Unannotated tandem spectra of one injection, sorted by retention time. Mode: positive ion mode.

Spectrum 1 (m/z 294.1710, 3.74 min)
Dominant: 93.071 110.095 112.113 124.119 149.096 152.104 161.098 177.095 194.127 195.039 195.110 212.131 213.042 213.123 230.202 237.108 276.195 278.117.

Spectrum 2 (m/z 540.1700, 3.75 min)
Dominant: 256.110 257.065 289.090 361.111 378.137. Intermediate: 135.079 135.087 195.051 241.086 257.114 290.094 362.114. Minor: 258.066.

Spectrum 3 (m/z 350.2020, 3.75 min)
Dominant: 112.113 113.059 123.085 149.097 233.102 261.100 277.078 279.205 332.181 350.200. Intermediate: 108.086 187.117 192.145 205.123 262.144 268.163 304.230 333.198.

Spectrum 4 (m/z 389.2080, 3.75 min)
Dominant: 112.111 114.068 135.074 135.081 150.072 165.075 215.107 215.117 261.200 262.204 268.205 270.184 279.152 285.197 307.141 371.200 371.235 389.204.

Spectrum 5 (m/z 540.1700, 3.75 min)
Dominant: 256.110 257.065 289.090 361.113 378.138. Intermediate: 135.079 195.049 241.082 241.096 257.113 290.097 362.114 378.159 379.138. Minor: 257.122 258.065 284.096.

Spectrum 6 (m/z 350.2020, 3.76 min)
Dominant: 109.103 112.110 123.081 133.065 149.025 149.097 149.107 180.103 189.128 193.127 194.092 214.125 268.163 268.175 290.183 332.223 333.199 333.226.

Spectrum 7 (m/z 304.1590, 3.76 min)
Dominant: 222.113. Intermediate: 148.077 166.090 176.109 186.093 204.102 223.112. Minor: 223.126.

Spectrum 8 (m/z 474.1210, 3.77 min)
Dominant: 119.017 127.040 161.028 191.036 270.079 316.085 352.112. Intermediate: 103.038 190.052 221.049 229.146 230.087 233.044 252.068 263.065 298.069 315.129 334.100.

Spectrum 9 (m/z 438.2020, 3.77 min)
Dominant: 237.161 263.107 340.251 366.278 421.267. Intermediate: 112.111 123.084 155.121 166.128 184.137 195.154 277.091 327.112 340.273 356.116 358.258 420.196 420.219.

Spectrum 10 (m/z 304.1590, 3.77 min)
Dominant: 222.114. Intermediate: 148.076 166.085 176.108 186.085 186.094 204.101 204.112 223.120. Minor: 162.092 207.188 223.110.

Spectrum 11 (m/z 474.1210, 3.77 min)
Dominant: 119.019 161.026 316.085. Intermediate: 97.032 112.112 127.038 138.052 184.042 184.075 190.055 191.039 221.049 233.045 251.092 263.074 270.082 334.096 352.103.

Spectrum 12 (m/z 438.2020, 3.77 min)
Dominant: 112.117 322.247 340.258 366.276 438.201. Intermediate: 112.110 143.093 146.083 166.119 184.131 213.118 213.197 304.165 367.280 379.100 402.229 420.249 421.230.

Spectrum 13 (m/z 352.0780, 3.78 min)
Dominant: 98.069 103.038 110.096 112.115 114.089 119.018 123.079 127.044 152.143 161.027 164.108 209.169 213.080 223.127 292.192 316.083 334.209 335.203.

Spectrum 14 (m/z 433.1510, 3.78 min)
Dominant: 162.021 179.050. Intermediate: 76.022 112.109 120.077 133.061 150.061 150.096 156.105 158.062 162.036 179.077 192.105 208.130 224.138 265.123 339.422 356.252.

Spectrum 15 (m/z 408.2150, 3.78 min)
Dominant: 111.052 115.088 150.096 162.100 163.114 164.115 196.100 201.016 212.103 237.166 276.195 309.163 326.153 362.247 390.234 390.256 391.197 391.220.

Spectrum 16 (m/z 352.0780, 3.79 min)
Dominant: 103.039 112.113 119.017 127.040 316.086. Intermediate: 103.044 125.047 127.049 152.145 161.026 169.072 209.158 209.172 246.186 252.128 252.143 255.859 270.135.

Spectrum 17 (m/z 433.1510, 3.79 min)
Dominant: 97.028 121.106 133.087 162.016 162.026 170.117 177.103 179.049 208.128 221.109 262.137 263.145 380.230 398.255 415.195 415.212 415.261 416.284.

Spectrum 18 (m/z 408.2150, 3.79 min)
Dominant: 55.020 103.047 112.112 113.063 114.093 139.051 177.107 212.132 250.138 251.117 290.145 310.114 326.167 328.138 348.181 390.203 391.252 408.210.

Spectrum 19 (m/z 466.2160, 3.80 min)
Dominant: 112.114 114.093 128.107 338.212 366.231 378.217 395.219 407.235 448.241 449.193 466.209. Intermediate: 133.102 242.158 302.123 338.198 395.235 405.198 406.261.

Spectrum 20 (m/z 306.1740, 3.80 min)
Dominant: 108.083 112.115 133.066 135.079 138.092 138.097 164.106 173.136 178.121 224.126 260.208 288.202. Intermediate: 121.104 147.081 147.095 174.138 206.115 208.141.

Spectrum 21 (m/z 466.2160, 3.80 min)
Dominant: 114.096 120.073 179.106 180.072 197.054 211.123 224.118 227.176 228.167 289.122 309.092 337.181 338.207 355.204 378.210 394.238 448.230 448.271.

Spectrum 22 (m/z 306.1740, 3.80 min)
Dominant: 108.082 112.113 114.095 120.087 123.080 133.066 135.082 138.082 138.094 164.110 177.101 207.117 218.156 224.100 224.120 224.128 225.132 306.171.

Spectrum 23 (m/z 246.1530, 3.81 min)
Dominant: 164.106 164.113. Intermediate: 120.088 122.095 165.112. Minor: 121.084 123.088 148.076.

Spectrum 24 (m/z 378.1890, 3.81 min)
Dominant: 69.047 107.079 112.110 149.025 176.114 180.116 199.091 278.137 278.170 291.174 318.101 337.172 342.144 360.227 361.182 361.201 361.222 361.251.

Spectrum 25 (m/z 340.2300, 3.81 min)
Dominant: 100.112 114.092 196.169 213.196 226.191 322.249. Intermediate: 126.092 197.175 209.165 210.148 214.200 223.145 323.252. Minor: 117.139 195.187.

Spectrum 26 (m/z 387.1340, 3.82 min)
Dominant: 152.056 152.064. Intermediate: 112.112 135.029 144.063 147.073 147.080 166.130 234.154 281.158 353.159. Minor: 109.103 131.125 147.114 167.084 175.122 257.101 344.156.

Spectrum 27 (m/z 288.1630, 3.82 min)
Dominant: 108.082 206.119 206.127 207.121. Intermediate: 104.107 107.086 111.079 123.080 131.096 145.065 147.090 147.110 163.129 175.146 207.088 207.154 213.134 288.166.

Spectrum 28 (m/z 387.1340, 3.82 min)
Dominant: 152.058. Intermediate: 112.112 135.031. Minor: 126.127 244.092 370.187.

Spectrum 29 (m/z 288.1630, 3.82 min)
Dominant: 206.119. Intermediate: 104.112 108.085 112.116 120.098 122.093 137.099 146.095 160.115 190.126 207.111 207.125 211.119 213.108 214.104 223.119 246.160 260.126.

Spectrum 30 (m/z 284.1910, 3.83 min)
Dominant: 112.113 115.076. Intermediate: 97.065 123.116 166.126. Minor: 95.088 123.123 184.134 185.137.

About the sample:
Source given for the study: cover crops
Preparation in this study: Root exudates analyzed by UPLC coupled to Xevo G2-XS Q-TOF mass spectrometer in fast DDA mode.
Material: root exudate
Data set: CoverCrop RootExudates LCMS/MS DDA
